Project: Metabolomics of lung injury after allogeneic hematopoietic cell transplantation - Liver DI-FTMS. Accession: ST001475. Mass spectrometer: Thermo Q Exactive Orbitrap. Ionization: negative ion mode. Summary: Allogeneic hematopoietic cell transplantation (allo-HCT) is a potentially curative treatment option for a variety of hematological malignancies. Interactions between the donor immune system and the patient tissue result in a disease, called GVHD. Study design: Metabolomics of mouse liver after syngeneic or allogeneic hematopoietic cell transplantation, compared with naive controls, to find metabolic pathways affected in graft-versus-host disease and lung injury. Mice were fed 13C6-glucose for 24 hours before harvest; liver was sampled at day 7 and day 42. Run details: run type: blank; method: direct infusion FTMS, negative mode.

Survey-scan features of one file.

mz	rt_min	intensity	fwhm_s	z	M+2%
1248.825	3.88	2.6e5	70	1	-
1231.833	3.88	2.6e5	114	1	-
1348.820	3.88	2.6e5	76	1	-
1148.831	3.88	2.3e5	76	-	-
1431.821	3.88	2.2e5	113	1	-
1414.831	3.88	2.1e5	38	-	-
1414.811	3.88	2.0e5	76	-	-
1380.829	3.88	2.0e5	43	-	-
1480.823	3.88	1.9e5	38	-	-
1182.833	3.88	1.8e5	76	-	-
1314.817	3.88	1.8e5	76	-	-
1248.845	3.88	1.7e5	38	-	-
539.506	3.88	1.7e5	38	-	-
1514.806	3.88	1.7e5	76	-	-
1280.835	3.88	1.7e5	38	-	-
1548.809	3.88	1.7e5	81	1	-
1082.839	3.88	1.6e5	76	-	-
1514.825	3.88	1.6e5	32	-	-
1148.851	3.88	1.5e5	38	-	-
1214.823	3.88	1.4e5	65	-	-
571.167	3.88	1.4e5	152	-	-
1482.818	3.88	1.4e5	97	1	-
1580.816	3.88	1.4e5	38	-	-
329.192	3.88	1.3e5	32	-	-
797.606	3.88	1.3e5	44	-	-
1348.838	3.88	1.1e5	38	-	-
630.486	3.88	1.1e5	38	-	-
511.474	3.88	1.1e5	32	-	-
1563.805	3.88	1.0e5	168	-	-
1580.798	3.88	9.9e4	43	-	-
1463.811	3.88	9.4e4	146	-	-
281.249	3.88	9.4e4	33	-	-
1546.814	3.88	9.1e4	59	-	-
1582.812	3.88	9.0e4	76	-	-
1480.803	3.88	8.8e4	81	-	-
1114.849	3.88	8.5e4	38	-	-
1048.838	3.88	8.4e4	87	-	-
771.607	3.88	8.0e4	33	-	-
1553.688	3.88	7.9e4	200	1	-
1446.821	3.88	7.5e4	54	-	-
1380.809	3.88	7.3e4	70	-	-
1465.823	3.88	6.9e4	92	-	-
901.366	3.88	6.9e4	108	-	-
668.518	3.88	5.8e4	65	-	-
929.361	3.88	5.6e4	54	-	-
1324.915	3.88	5.4e4	156	-	-
1536.690	3.88	5.3e4	308	-	-
1492.797	3.88	3.9e4	167	-	-
437.241	3.88	3.6e4	38	-	-
1336.702	3.88	3.6e4	70	-	-
279.979	3.88	3.2e4	38	-	-
1404.802	3.97	4.8e6	314	1	28
1470.794	3.97	4.6e6	314	1	27
1138.822	3.97	3.8e6	314	1	31
1238.816	3.97	3.8e6	308	1	31
1570.788	3.97	2.9e6	319	1	29
1504.796	3.97	2.8e6	308	-	-
1536.786	3.97	2.4e6	314	-	-
1338.810	3.97	2.3e6	314	1	30
1306.805	3.97	1.9e6	314	-	-
410.222	3.97	1.5e6	308	-	-
1038.829	3.97	1.4e6	314	-	-
1438.804	3.97	1.1e6	308	1	29
1538.797	3.97	4.4e5	308	1	30
1040.826	3.97	3.9e5	314	1	-
1586.686	3.97	3.9e5	308	1	30
1420.701	3.97	3.8e5	308	-	-
1320.707	3.97	3.4e5	314	1	30
1207.814	3.97	3.3e5	314	1	-
1520.695	3.97	2.8e5	308	1	-
1497.813	3.97	2.1e5	108	1	-
1448.815	3.97	2.0e5	76	1	-
1282.830	3.97	1.9e5	76	1	-
1265.835	3.97	1.8e5	98	1	-
1382.824	3.97	1.8e5	81	1	-
1297.825	3.97	1.8e5	125	1	-
1017.839	3.97	1.7e5	292	1	19
1334.722	3.97	1.4e5	211	-	-
1286.705	3.97	1.4e5	314	-	-
1354.709	3.97	1.4e5	314	1	-
1597.807	3.97	1.4e5	119	1	-
974.834	3.97	1.3e5	314	-	-
156.090	3.97	1.3e5	308	-	-
163.422	3.97	1.2e5	308	-	-
1388.695	3.97	1.2e5	308	-	-
1004.827	3.97	1.2e5	319	-	-
1534.710	3.97	1.2e5	308	-	-
1487.696	3.97	1.1e5	308	-	-
293.207	3.97	1.0e5	216	-	-
1216.839	3.97	8.6e4	81	-	-
1387.702	3.97	8.5e4	308	-	-
1268.731	3.97	7.9e4	314	-	-
1556.792	3.97	7.6e4	308	-	-
1332.831	3.97	7.5e4	81	-	-
1368.724	3.97	7.4e4	308	-	-
1416.827	3.97	7.1e4	86	-	-
1466.706	3.97	6.5e4	308	-	-
1300.721	3.97	6.2e4	308	-	-
1370.704	3.97	5.6e4	205	-	-
1154.721	3.97	5.5e4	314	-	-
733.567	3.97	4.9e4	281	-	-
1436.696	3.97	4.9e4	216	-	-
1468.718	3.97	4.9e4	308	-	-
1310.799	3.97	4.4e4	308	-	-
1516.788	3.97	4.4e4	210	-	-
718.614	3.97	4.4e4	195	-	-
838.516	3.97	4.3e4	114	-	-
1358.915	3.97	4.3e4	54	-	-
1578.717	3.97	4.2e4	319	-	-
1402.707	3.97	4.0e4	49	-	-
1502.900	3.97	4.0e4	270	-	-
704.485	3.97	3.5e4	281	-	-
1506.792	4.06	7.9e5	308	-	-
1538.783	4.06	6.1e5	308	1	22
1439.792	4.06	1.6e5	308	-	-
1568.776	4.06	1.0e5	308	-	-
1290.812	4.06	9.4e4	314	-	-
1454.703	4.06	9.2e4	308	-	-
1363.817	4.06	7.1e4	108	-	-
167.200	4.06	6.4e4	308	-	-
350.970	4.06	6.1e4	302	-	-
329.153	4.06	5.7e4	205	-	-
1502.695	4.06	5.6e4	162	-	-
1288.702	4.06	4.9e4	189	-	-
1426.805	4.06	4.3e4	308	-	-
1443.729	4.06	4.1e4	308	-	-
1458.810	4.06	4.1e4	205	-	-
1554.808	4.06	3.9e4	162	-	-
1366.712	4.06	3.5e4	32	-	-
1398.822	4.15	5.7e4	113	-	-
1453.694	4.15	4.6e4	216	-	-
1084.822	4.24	5.9e4	227	-	-
292.213	4.24	5.5e4	286	-	-
1374.803	4.24	4.7e4	308	-	-
188.982	4.33	7.8e4	81	-	-
1163.833	4.33	3.6e4	276	-	-
1308.812	4.42	5.3e4	308	-	-
1502.705	4.42	4.2e4	259	-	-
1270.710	4.42	4.1e4	302	-	-
700.622	4.42	4.0e4	281	-	-
1434.717	4.51	1.4e5	308	-	-
1352.697	4.51	7.1e4	308	-	-
721.594	4.51	4.2e4	270	-	-
217.066	4.60	2.4e5	135	-	-
1507.796	4.60	2.3e5	308	-	-
173.442	4.60	6.0e4	86	-	-
1518.683	4.60	5.6e4	308	-	-
623.525	4.60	5.5e4	303	-	-
204.086	4.60	4.1e4	281	-	-
1476.784	4.60	2.8e4	108	-	-
920.335	4.69	1.0e6	303	-	-
216.082	4.69	1.0e6	319	1	-
1505.799	4.69	7.3e5	308	-	-
790.578	4.69	4.2e5	308	-	-
1373.800	4.69	3.4e5	314	-	-
905.334	4.69	3.0e5	308	1	-
774.608	4.69	1.4e5	303	1	-
702.488	4.69	1.1e5	292	-	-
887.342	4.69	1.1e5	287	-	-
566.363	4.69	7.6e4	287	-	-
1454.688	4.69	6.2e4	162	-	-
848.733	4.69	5.0e4	308	-	-
1436.713	4.69	4.4e4	183	-	-
1501.712	4.69	4.2e4	281	-	-
1001.844	4.69	4.1e4	270	-	-
997.870	4.69	4.0e4	108	-	-
1424.908	4.69	3.9e4	103	-	-
1358.911	4.69	3.4e4	70	-	-
1391.809	4.69	3.4e4	292	-	-
1026.930	4.69	3.3e4	173	-	-
1192.915	4.69	2.9e4	92	-	-
738.583	4.78	2.0e5	303	-	-
905.344	4.78	1.5e5	292	-	-
1522.691	4.78	9.0e4	308	-	-
1238.800	4.78	6.0e4	97	-	-
788.568	4.78	5.6e4	287	-	-
936.940	4.78	5.3e4	303	-	-
774.617	4.78	4.8e4	281	-	-
787.856	4.78	4.4e4	260	-	-
390.241	4.78	4.3e4	238	-	-
1092.921	4.78	4.3e4	221	-	-
1336.915	4.78	4.2e4	297	-	-
1510.727	4.78	3.4e4	308	-	-
1468.899	4.78	3.2e4	43	-	-
1535.714	4.78	3.0e4	76	1	-
1592.791	4.78	3.0e4	81	-	-
1402.711	4.87	3.9e4	248	-	-
686.859	4.96	4.5e4	254	-	-
868.953	5.05	3.2e4	49	-	-
500.963	5.23	7.6e4	232	-	-
958.925	5.23	4.0e4	32	-	-
1368.905	5.23	3.3e4	70	-	-
1490.731	5.23	3.2e4	108	-	-
834.951	5.23	2.6e4	43	-	-
790.587	5.32	3.7e4	49	-	-
317.226	5.50	2.7e4	49	-	-
196.843	5.59	2.1e5	254	-	-
434.972	5.59	1.6e5	227	-	-
509.378	5.68	3.0e4	92	-	-
701.616	5.68	2.8e4	76	-	-
